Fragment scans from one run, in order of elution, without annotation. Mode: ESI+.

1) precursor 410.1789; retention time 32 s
#Mass	relative abundance
120.0814	30
125.0719	103
153.1040	20
166.0879	25
181.0989	999
182.1020	116
245.0982	473
246.1008	49

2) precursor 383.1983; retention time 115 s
#Mass	relative abundance
86.0948	388
110.0699	446
127.0854	269
141.1008	276
155.0802	243
156.0772	510
186.1241	999
214.1150	271
277.1430	243
284.1200	241

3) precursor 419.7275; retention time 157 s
#Mass	relative abundance
120.0800	176
155.0818	412
183.1489	168
213.0892	150
217.1322	282
230.1137	999
231.1189	144
337.2251	346
365.2186	252
399.2104	124

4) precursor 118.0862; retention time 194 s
#Mass	relative abundance
108.9082	45
118.0849	999

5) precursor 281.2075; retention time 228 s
#Mass	relative abundance
109.0994	98
140.9871	143
193.1239	127
212.0238	127
219.1375	168
221.0308	139
227.1669	131
239.9562	102
279.0578	168
281.2083	999

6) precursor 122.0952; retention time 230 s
#Mass	relative abundance
82.0226	103
99.9302	55
105.0685	999
115.9249	38
122.0936	279

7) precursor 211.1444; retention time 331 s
#Mass	relative abundance
86.0953	134
98.0621	83
152.9512	49
155.0743	72
156.9462	130
158.9307	35
167.1218	63
183.1501	58
192.1402	39
211.1458	999

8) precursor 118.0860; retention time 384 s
#Mass	relative abundance
78.9855	95
118.0872	999

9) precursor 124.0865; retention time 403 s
#Mass	relative abundance
107.0606	30
112.9083	63
116.9746	53
124.0850	999

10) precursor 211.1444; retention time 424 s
#Mass	relative abundance
86.0972	161
90.9770	111
98.0615	78
138.1366	81
145.9525	78
152.9345	78
154.0721	102
183.1481	96
194.1206	90
211.1471	999

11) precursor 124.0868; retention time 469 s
#Mass	relative abundance
107.0599	46
124.0874	999

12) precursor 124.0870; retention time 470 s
#Mass	relative abundance
115.9565	23
124.0875	999

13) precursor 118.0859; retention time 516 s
#Mass	relative abundance
106.5181	110
118.0852	999

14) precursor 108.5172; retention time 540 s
#Mass	relative abundance
97.0098	999
108.5188	689

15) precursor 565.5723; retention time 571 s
#Mass	relative abundance
281.2969	248
282.2807	719
283.2890	265
299.3101	469
309.3264	267
310.3147	999
311.3172	175
327.3403	340
328.3394	117
565.5741	770

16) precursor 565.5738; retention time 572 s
#Mass	relative abundance
281.2982	310
282.2827	855
283.2846	161
299.3083	604
300.3116	106
309.3305	322
310.3144	999
311.3156	220
327.3402	459
565.5726	811

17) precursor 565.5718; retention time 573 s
#Mass	relative abundance
281.2973	262
282.2826	999
283.2867	199
299.3081	545
309.3302	280
310.3135	833
311.3167	226
327.3407	524
328.3432	104
565.5720	789

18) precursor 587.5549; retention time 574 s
#Mass	relative abundance
80.9293	6
82.9490	8
111.0791	9
179.0711	6
249.0834	6
255.0238	6
271.1274	7
565.8950	7
585.3141	6
587.5527	999

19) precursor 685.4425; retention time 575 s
#Mass	relative abundance
168.9980	17
184.0323	21
190.9040	28
252.0519	24
310.3175	15
327.0763	22
438.2522	17
440.2096	17
647.2526	19
685.4432	999

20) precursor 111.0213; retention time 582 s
#Mass	relative abundance
78.9965	102
88.0046	999
89.0026	80
93.0019	87
93.0426	190
93.1115	62
97.0101	554
98.0074	95
107.0124	84

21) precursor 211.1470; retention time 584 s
#Mass	relative abundance
86.1008	156
100.0749	117
110.0632	141
114.0919	117
153.1652	112
154.0773	136
155.1266	102
170.1863	102
172.0994	102
211.1452	999

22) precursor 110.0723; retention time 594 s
#Mass	relative abundance
79.9964	117
83.9963	76
87.0049	67
88.0040	74
97.0162	79
98.0067	57
106.0137	48
110.0706	999

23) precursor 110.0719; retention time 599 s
#Mass	relative abundance
78.9969	35
88.0055	33
97.0097	86
110.0727	999

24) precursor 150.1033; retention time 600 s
#Mass	relative abundance
83.0621	62
90.9794	62
92.0518	81
96.0706	60
107.0473	193
109.0777	107
111.0801	94
133.0747	62
135.0976	96
150.1039	999

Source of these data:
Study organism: Homo sapiens
Acquired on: maXis
Study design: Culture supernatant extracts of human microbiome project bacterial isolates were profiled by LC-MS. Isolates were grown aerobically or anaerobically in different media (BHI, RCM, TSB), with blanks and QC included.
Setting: aerobic
Strain: Streptococcus sp. AC15
Material: culture supernatant
Method: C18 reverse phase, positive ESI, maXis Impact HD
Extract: SPE, 100% methanol elution
Medium: tryptic soy broth
Project: HMP cultures full set
Tags: bacteria, cultures, gut
